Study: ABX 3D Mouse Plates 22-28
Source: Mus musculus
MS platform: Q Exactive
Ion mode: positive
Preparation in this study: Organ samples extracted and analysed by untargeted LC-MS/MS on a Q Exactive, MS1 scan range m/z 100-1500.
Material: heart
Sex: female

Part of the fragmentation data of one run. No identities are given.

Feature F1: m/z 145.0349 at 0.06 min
84.960 (111)  97.007 (56)  104.008 (37)  118.967 (32)  121.966 (187)  122.019 (999)

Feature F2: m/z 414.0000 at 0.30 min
163.978 (998)  169.985 (34)  181.979 (288)  199.990 (182)  254.951 (34)  288.983 (851)  306.993 (999)  330.010 (38)  413.997 (87)

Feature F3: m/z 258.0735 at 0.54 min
104.107 (665)  128.002 (500)  140.068 (395)  146.012 (999)  155.996 (185)  164.023 (929)  174.007 (216)  200.059 (185)  218.070 (852)  228.054 (428)

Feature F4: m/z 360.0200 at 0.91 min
53.965 (53)  74.905 (57)  114.109 (57)  120.016 (63)  147.077 (56)  215.994 (538)  360.017 (999)

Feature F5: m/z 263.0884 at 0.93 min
117.037 (359)  130.048 (65)  162.021 (80)  215.270 (88)  263.088 (999)

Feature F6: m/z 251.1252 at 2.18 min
53.016 (23)  69.090 (24)  116.106 (33)  125.044 (29)  164.157 (27)  232.928 (126)  251.125 (999)

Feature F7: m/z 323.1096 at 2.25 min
70.065 (46)  78.039 (19)  105.128 (24)  110.071 (31)  202.964 (24)  283.234 (26)  305.136 (39)  323.109 (999)

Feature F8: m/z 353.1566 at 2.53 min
86.097 (92)  318.221 (64)  321.130 (129)  335.148 (72)  353.157 (999)

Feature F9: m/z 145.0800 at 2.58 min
78.997 (24)  84.960 (71)  97.007 (67)  104.009 (35)  115.054 (28)  117.070 (111)  118.065 (37)  121.966 (52)  122.019 (999)

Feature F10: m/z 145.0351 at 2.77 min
84.960 (84)  91.054 (21)  97.007 (53)  104.008 (32)  117.070 (117)  121.966 (38)  122.019 (999)  140.030 (23)  145.035 (22)

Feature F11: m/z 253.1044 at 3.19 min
55.925 (49)  70.065 (51)  82.921 (47)  84.960 (52)  91.054 (64)  201.052 (61)  204.952 (59)  227.947 (55)  235.095 (122)  253.104 (999)

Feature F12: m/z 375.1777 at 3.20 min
88.013 (53)  90.029 (51)  109.064 (53)  120.909 (55)  196.847 (54)  246.854 (62)  375.177 (999)

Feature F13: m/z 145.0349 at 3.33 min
84.960 (73)  91.054 (20)  97.007 (65)  104.008 (40)  105.070 (23)  115.054 (26)  117.070 (152)  121.966 (42)  122.019 (999)  145.035 (26)

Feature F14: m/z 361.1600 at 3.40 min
78.961 (53)  84.891 (43)  107.049 (84)  110.072 (49)  115.039 (68)  343.152 (113)  361.162 (999)

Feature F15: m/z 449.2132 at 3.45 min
86.096 (144)  110.071 (83)  184.073 (66)  313.074 (68)  437.503 (65)  449.216 (999)

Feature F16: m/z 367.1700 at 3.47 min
81.070 (53)  105.070 (52)  117.070 (44)  123.080 (63)  129.069 (52)  193.863 (44)  219.029 (45)  335.144 (54)  349.162 (61)  367.172 (999)

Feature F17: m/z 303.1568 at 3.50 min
50.920 (54)  59.066 (65)  67.055 (67)  70.086 (72)  74.932 (60)  91.054 (112)  131.085 (82)  267.139 (78)  303.156 (999)

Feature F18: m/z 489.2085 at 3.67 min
59.909 (23)  86.096 (43)  96.018 (26)  147.895 (36)  163.051 (27)  321.095 (109)  370.194 (33)  389.120 (103)  489.205 (999)

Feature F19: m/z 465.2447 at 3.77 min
59.483 (18)  64.346 (20)  66.132 (22)  69.132 (19)  124.556 (29)  132.626 (21)  135.081 (31)  215.730 (22)  465.247 (999)

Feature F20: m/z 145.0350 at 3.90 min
78.997 (22)  84.960 (71)  91.054 (24)  97.008 (64)  104.009 (39)  105.070 (22)  117.070 (121)  121.966 (55)  122.019 (999)  130.077 (22)

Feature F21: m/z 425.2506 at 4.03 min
149.059 (17)  161.896 (14)  164.991 (16)  395.096 (16)  425.250 (999)

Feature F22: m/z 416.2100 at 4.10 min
101.940 (32)  387.900 (32)  398.199 (54)  399.214 (44)  416.211 (999)

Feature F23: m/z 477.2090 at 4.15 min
217.150 (288)  251.088 (999)  265.104 (518)

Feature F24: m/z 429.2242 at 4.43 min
67.054 (14)  71.997 (14)  100.132 (15)  197.156 (17)  247.130 (34)  368.279 (37)  385.198 (27)  396.794 (23)  429.228 (999)

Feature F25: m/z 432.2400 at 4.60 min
57.034 (74)  91.054 (53)  93.070 (55)  105.070 (50)  107.086 (63)  133.101 (56)  291.880 (53)  325.339 (45)  387.216 (69)  432.245 (999)

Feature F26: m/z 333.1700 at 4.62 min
93.069 (62)  95.048 (58)  99.044 (69)  99.080 (74)  107.049 (55)  109.064 (84)  147.080 (62)  269.106 (96)  315.195 (73)  333.166 (999)

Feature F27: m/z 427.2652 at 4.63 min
58.933 (6)  115.939 (8)  124.042 (7)  126.068 (7)  136.061 (32)  184.073 (9)  262.218 (7)  410.290 (9)  427.266 (999)

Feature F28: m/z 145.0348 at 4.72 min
62.929 (22)  84.960 (54)  97.007 (54)  104.008 (33)  117.070 (61)  121.966 (140)  122.019 (999)  145.035 (23)

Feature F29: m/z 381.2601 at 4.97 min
104.107 (109)  109.063 (28)  184.073 (145)  381.263 (999)

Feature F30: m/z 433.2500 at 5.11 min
81.070 (924)  91.054 (739)  93.070 (991)  104.019 (699)  131.085 (999)  137.096 (629)  151.066 (728)  235.277 (607)  302.062 (876)
